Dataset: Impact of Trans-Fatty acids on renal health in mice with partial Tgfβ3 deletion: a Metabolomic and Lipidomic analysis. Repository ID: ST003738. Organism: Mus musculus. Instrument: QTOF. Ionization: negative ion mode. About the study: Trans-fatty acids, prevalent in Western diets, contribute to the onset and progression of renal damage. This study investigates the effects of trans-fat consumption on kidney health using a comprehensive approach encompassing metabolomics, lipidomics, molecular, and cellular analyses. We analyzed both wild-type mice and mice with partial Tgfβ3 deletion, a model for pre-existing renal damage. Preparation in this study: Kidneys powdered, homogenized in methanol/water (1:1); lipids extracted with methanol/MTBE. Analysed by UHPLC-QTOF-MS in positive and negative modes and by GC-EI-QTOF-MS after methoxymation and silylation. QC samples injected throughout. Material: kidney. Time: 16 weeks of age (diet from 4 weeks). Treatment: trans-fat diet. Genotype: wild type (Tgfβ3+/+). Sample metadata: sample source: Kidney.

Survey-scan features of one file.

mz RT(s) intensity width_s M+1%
311.962 128 9.2e2 105 -
61.989 128 8.8e2 35 -
393.172 129 2.8e3 8 24
531.273 129 2.1e3 10 40
295.993 130 1.5e3 178 -
346.056 130 1.1e3 166 -
304.237 131 1.7e3 7 -
352.860 131 1.4e3 22 -
415.226 131 1.1e3 72 -
299.260 132 1.9e3 8 25
129.936 133 8.3e2 112 -
279.233 135 1.6e3 21 -
253.921 135 1.3e3 94 -
209.928 136 8.6e2 49 -
362.237 137 1.4e3 7 -
243.028 137 8.8e2 143 -
538.316 139 2.1e3 22 -
592.265 139 1.0e3 8 -
292.983 140 9.0e2 11 -
327.234 141 1.0e3 19 -
520.386 141 9.1e2 7 -
600.202 142 1.3e3 8 -
645.201 142 1.2e3 17 -
154.991 142 1.0e3 9 -
218.982 142 8.5e2 89 -
256.953 144 1.3e3 96 -
452.278 145 2.8e3 7 29
239.905 146 1.4e3 142 -
545.271 146 9.5e2 31 -
221.975 146 8.7e2 25 -
305.216 147 2.7e3 9 28
683.386 147 2.5e3 8 46
353.210 147 2.0e3 8 -
552.310 147 1.4e3 13 -
656.318 147 1.4e3 13 -
152.898 148 1.1e3 47 -
459.276 150 8.6e2 11 -
632.319 151 1.2e3 14 53
469.285 152 2.4e3 9 21
235.926 152 1.7e3 38 -
310.985 152 9.0e2 12 -
407.188 153 1.9e3 9 -
513.311 154 1.3e3 7 -
544.268 156 3.2e3 31 -
557.289 156 2.1e3 10 29
152.995 156 1.1e3 118 -
340.985 156 1.0e3 215 -
557.335 156 8.8e2 7 -
255.942 157 9.6e2 44 -
520.267 158 1.4e3 10 -
281.966 158 1.1e3 6 -
68.996 158 9.8e2 26 -
255.233 159 2.4e3 21 -
388.253 159 1.0e3 11 -
734.146 159 8.5e2 15 45
259.022 160 1.2e3 52 -
160.842 161 1.0e3 72 -
292.985 161 9.3e2 16 -
417.212 162 1.6e3 23 -
433.966 162 1.1e3 257 -
146.956 163 1.4e3 8 -
225.004 163 9.6e2 40 -
607.041 166 1.5e3 506 -
685.254 167 1.1e3 12 50
292.981 167 1.1e3 30 -
592.299 168 1.4e3 15 32
606.318 168 8.5e2 15 -
608.318 169 2.9e3 16 33
460.283 172 1.7e3 15 -
257.008 172 9.8e2 107 -
498.192 174 9.1e2 22 -
522.192 175 3.1e3 7 -
151.894 175 1.1e3 114 -
512.163 176 1.3e3 14 -
423.275 176 1.2e3 7 -
319.232 176 1.2e3 11 -
557.302 177 9.0e2 8 -
606.040 178 2.6e3 509 -
546.281 179 2.3e3 13 -
615.350 179 1.5e3 13 -
578.218 179 9.4e2 12 -
281.249 180 2.7e3 17 -
271.228 180 1.8e3 15 -
546.192 180 1.1e3 9 -
391.225 182 2.3e3 10 -
753.389 182 8.9e2 6 -
639.396 183 2.2e3 7 38
352.861 183 1.2e3 17 -
616.360 183 8.5e2 17 -
154.991 185 9.6e2 11 -
180.900 188 1.4e3 23 -
281.965 188 9.1e2 23 -
119.010 189 8.8e2 79 -
528.310 191 1.7e3 9 33
634.334 191 1.2e3 19 -
496.268 192 2.6e3 38 -
423.252 195 1.9e3 18 -
365.237 198 1.8e3 9 -
438.298 198 1.0e3 11 -
497.272 198 8.5e2 33 -
152.900 199 8.6e2 10 -
255.942 202 8.9e2 30 -
578.085 202 8.4e2 125 -
355.987 203 1.5e3 242 -
363.928 203 9.2e2 135 -
255.940 203 8.5e2 25 -
711.418 204 1.7e3 17 58
352.856 204 1.7e3 18 -
194.924 204 1.0e3 102 -
248.965 205 8.8e2 64 -
297.244 206 1.2e3 25 -
474.192 207 1.8e3 9 -
281.968 207 1.1e3 35 -
292.984 207 9.6e2 18 -
417.240 208 1.5e3 29 -
180.916 209 1.5e3 16 -
352.861 209 1.3e3 39 -
180.900 210 1.5e3 5 -
198.966 211 2.2e3 232 -
409.262 211 1.2e3 8 -
138.945 211 8.5e2 111 -
253.217 212 1.7e3 19 -
90.998 213 1.8e3 56 -
162.894 213 1.4e3 86 -
321.210 213 9.5e2 29 -
389.195 213 9.4e2 22 -
527.355 214 1.6e3 19 -
435.252 215 1.0e3 49 -
236.951 218 1.1e3 72 -
142.897 218 8.5e2 18 -
235.925 219 1.6e3 57 -
471.255 219 9.6e2 10 -
806.215 220 2.5e3 16 61
490.179 220 1.8e3 8 -
464.312 220 1.2e3 22 -
466.330 220 1.0e3 17 -
221.975 220 9.9e2 39 -
248.963 222 1.1e3 10 -
569.366 223 2.2e3 14 -
449.268 223 1.2e3 25 -
369.012 223 8.5e2 135 -
180.900 225 1.2e3 76 -
255.942 225 8.8e2 24 -
395.220 229 1.1e3 7 -
463.209 229 8.6e2 8 -
152.897 230 1.0e3 10 -
580.234 231 1.2e3 10 -
504.180 231 8.4e2 8 -
642.217 232 1.1e3 10 52
480.181 233 2.9e3 9 30
449.163 233 2.5e3 9 29
1049.935 233 1.0e3 98 -
466.165 233 1.0e3 10 -
625.233 233 9.7e2 12 -
371.221 234 2.6e3 9 28
494.161 234 2.4e3 8 39
465.207 234 2.0e3 8 32
437.213 234 1.8e3 9 -
413.211 234 1.7e3 6 -
415.218 234 1.6e3 18 -
470.158 234 1.6e3 10 37
456.181 234 1.4e3 9 -
439.136 234 8.4e2 11 -
279.233 235 3.2e3 9 25
433.191 235 2.0e3 9 31
451.228 235 1.1e3 7 -
568.197 235 1.1e3 11 -
425.163 235 9.2e2 10 -
389.209 235 8.5e2 11 -
441.208 236 1.0e3 11 -
225.005 237 1.2e3 23 -
552.367 240 2.1e3 23 30
145.898 240 9.0e2 44 -
292.983 241 9.1e2 38 -
221.025 241 8.5e2 127 -
713.284 244 8.7e2 14 -
636.349 245 2.7e3 18 -
146.957 245 1.5e3 7 -
283.008 246 1.0e3 43 -
620.330 246 9.2e2 23 51
637.353 248 1.1e3 17 -
509.344 249 2.3e3 15 -
241.058 249 9.9e2 97 -
386.984 250 9.5e2 140 -
225.005 251 9.8e2 48 -
57.951 252 8.3e2 70 -
281.967 253 9.6e2 34 -
204.957 253 8.3e2 191 -
339.988 255 1.9e3 508 -
248.965 256 1.0e3 39 -
255.942 257 1.2e3 29 -
119.010 257 1.0e3 19 -
176.956 257 9.1e2 23 -
143.898 258 1.4e3 38 -
295.991 259 1.2e3 6 -
78.959 259 8.9e2 7 -
148.901 261 1.4e3 120 -
180.916 261 1.3e3 72 -
160.990 262 1.5e3 252 -
473.284 263 2.4e3 16 33
236.950 263 9.0e2 32 -
446.162 264 3.0e3 10 33
401.163 264 2.8e3 10 -
594.217 264 2.1e3 13 -
385.191 264 2.1e3 12 -
323.221 264 2.0e3 10 -
403.228 264 1.6e3 11 -
384.162 264 1.5e3 8 -
434.294 264 1.3e3 9 -
463.232 264 9.6e2 15 -
299.259 264 9.6e2 18 -
389.213 265 2.3e3 10 23
460.214 265 1.3e3 9 -
409.272 265 1.3e3 24 -
357.172 265 1.2e3 10 -
442.166 265 1.1e3 8 -
481.206 265 9.2e2 16 -
159.894 265 9.1e2 62 -
455.207 265 8.8e2 13 -
356.164 265 8.6e2 10 -
365.209 266 2.1e3 12 -
355.158 266 1.1e3 9 -
391.135 266 1.1e3 10 -
422.153 266 9.7e2 9 -
437.230 266 9.3e2 10 -
436.132 267 1.1e3 12 -
420.260 268 8.8e2 18 -
433.185 268 8.8e2 11 -
352.858 270 1.3e3 41 -
235.926 271 2.1e3 40 -
653.101 272 8.4e2 344 -
221.947 273 1.6e3 299 -
352.864 275 1.1e3 9 -
194.925 277 9.1e2 12 -
503.067 278 1.5e3 508 -
371.957 278 8.5e2 31 -
255.943 282 9.1e2 53 -
651.104 285 1.4e3 338 -
546.281 285 1.2e3 45 -
437.267 287 1.8e3 51 -
239.905 287 1.8e3 98 -
180.914 287 1.3e3 17 -
152.899 287 1.0e3 18 -
681.060 288 1.6e3 376 -
489.277 288 1.0e3 13 -
176.950 288 8.6e2 5 -
152.995 290 1.0e3 60 -
451.283 293 2.2e3 21 28
443.223 294 1.8e3 11 30
472.177 294 1.6e3 17 34
417.225 295 2.8e3 19 -
458.198 295 2.2e3 10 29
196.970 295 1.3e3 239 -
411.207 295 1.2e3 12 -
620.232 295 1.0e3 17 64
391.221 296 8.7e2 24 -
415.227 297 1.8e3 23 22
349.237 297 1.7e3 10 -
427.179 297 1.6e3 16 -
151.895 297 1.2e3 76 -
652.103 297 8.5e2 298 -
526.305 298 9.8e2 56 -
119.946 298 9.3e2 38 -
152.903 298 8.8e2 12 -
482.166 299 1.7e3 9 36
570.210 299 1.4e3 10 50
473.277 300 2.8e3 13 30
299.259 300 1.2e3 11 -
447.271 301 1.6e3 8 -
625.105 301 1.0e3 190 -
292.982 301 9.0e2 41 -
253.920 302 1.6e3 281 -
256.953 303 1.5e3 286 -
281.968 303 8.5e2 7 -
114.949 303 8.4e2 164 -
146.957 305 1.4e3 8 -
391.224 306 9.6e2 17 -
221.974 308 8.7e2 8 -
180.913 309 1.0e3 6 -
331.264 313 1.1e3 8 -
221.976 315 8.6e2 6 -
417.231 316 8.5e2 10 -
206.988 322 3.2e3 20 -
146.959 322 1.5e3 7 -
241.059 322 8.5e2 37 -
352.859 323 1.5e3 118 -
281.967 328 9.2e2 51 -
248.964 329 1.2e3 99 -
325.275 331 2.6e3 10 -
236.950 331 8.3e2 21 -
183.011 332 1.1e3 234 -
152.898 332 9.2e2 42 -
156.997 333 8.4e2 171 -
210.950 334 2.4e3 468 -
225.004 334 9.8e2 43 -
176.954 336 9.5e2 22 -
180.917 337 1.4e3 74 -
327.959 337 8.5e2 15 -
550.282 338 1.3e3 10 37
230.956 338 9.5e2 135 -
682.058 339 1.2e3 378 -
255.942 339 9.4e2 21 -
155.988 339 9.3e2 14 -
185.884 340 1.1e3 185 -
292.983 341 1.1e3 21 -
224.965 346 3.2e3 666 -
152.898 346 8.6e2 17 -
300.937 346 8.6e2 32 -
356.030 347 2.8e3 503 -
239.905 347 1.5e3 155 -
206.988 348 3.2e3 27 -
180.900 349 1.2e3 44 -
255.942 351 1.0e3 39 -
225.917 352 1.2e3 71 -
146.959 353 1.1e3 7 -
150.963 353 8.7e2 113 -
151.893 354 8.9e2 7 -
221.975 358 8.3e2 16 -
289.908 360 8.5e2 32 -
176.952 361 8.7e2 19 -
292.986 362 1.0e3 36 -
138.907 362 8.4e2 40 -
146.961 365 1.0e3 9 -
225.005 365 9.4e2 16 -
144.923 366 8.6e2 134 -
377.949 367 9.6e2 25 -
577.085 368 1.4e3 417 -
186.934 370 1.2e3 181 -
114.934 370 8.7e2 34 -
184.878 370 8.6e2 28 -
622.248 375 1.4e3 14 55
131.897 375 8.5e2 91 -
454.135 376 8.6e2 7 -
460.213 377 2.8e3 13 33
474.193 377 2.7e3 12 -
445.239 377 2.3e3 12 32
351.252 377 1.8e3 15 -
413.221 377 1.7e3 14 -
412.192 377 1.3e3 11 -
431.260 377 1.1e3 12 -
393.240 377 1.0e3 10 -
450.184 377 9.4e2 7 -
429.195 378 2.0e3 13 34
419.166 378 9.8e2 10 -
464.164 378 9.7e2 11 -
417.243 379 1.9e3 10 22
225.004 379 1.0e3 16 -
151.894 379 1.0e3 11 -
186.935 379 8.3e2 10 -
670.029 382 1.5e3 355 -
152.898 387 1.0e3 76 -
353.202 390 2.2e3 1046 -
283.008 393 8.3e2 32 -
235.926 394 2.1e3 191 -
262.860 395 1.1e3 65 -
402.976 395 1.1e3 185 -
151.896 396 9.1e2 24 -
68.996 399 1.0e3 33 -
229.011 399 8.6e2 51 -
176.957 400 9.5e2 8 -
218.984 400 8.5e2 117 -
329.958 402 1.3e3 258 -
292.982 402 8.9e2 31 -
221.973 403 9.6e2 13 -
225.917 406 1.2e3 89 -
176.952 406 1.0e3 7 -
146.961 407 1.4e3 17 -
296.991 407 8.8e2 209 -
248.963 408 1.3e3 89 -
149.908 409 1.7e3 391 -
201.895 410 8.6e2 104 -
176.957 411 8.5e2 9 -
180.917 412 1.6e3 42 -
437.815 412 8.9e2 35 -
180.915 416 1.2e3 30 -
152.994 416 8.6e2 26 -
236.953 416 8.5e2 15 -
180.900 417 1.4e3 45 -
221.971 417 8.6e2 6 -
352.859 418 1.5e3 46 -
129.936 419 9.0e2 53 -
225.005 423 1.1e3 48 -
597.011 425 9.0e2 261 -
151.896 425 8.9e2 13 -
292.985 426 8.7e2 7 -
236.950 428 9.1e2 43 -
225.918 430 9.0e2 9 -
270.971 431 2.8e3 506 -
289.908 433 8.8e2 45 -
129.867 433 8.7e2 99 -
294.955 433 8.5e2 54 -
291.883 435 9.1e2 26 -
248.080 441 1.0e3 75 -
131.951 441 1.0e3 30 -
725.122 444 1.6e3 183 -
363.927 445 1.3e3 177 -
369.012 447 8.6e2 214 -
672.027 448 1.2e3 324 -
430.048 448 1.1e3 101 -
164.929 449 1.6e3 542 -
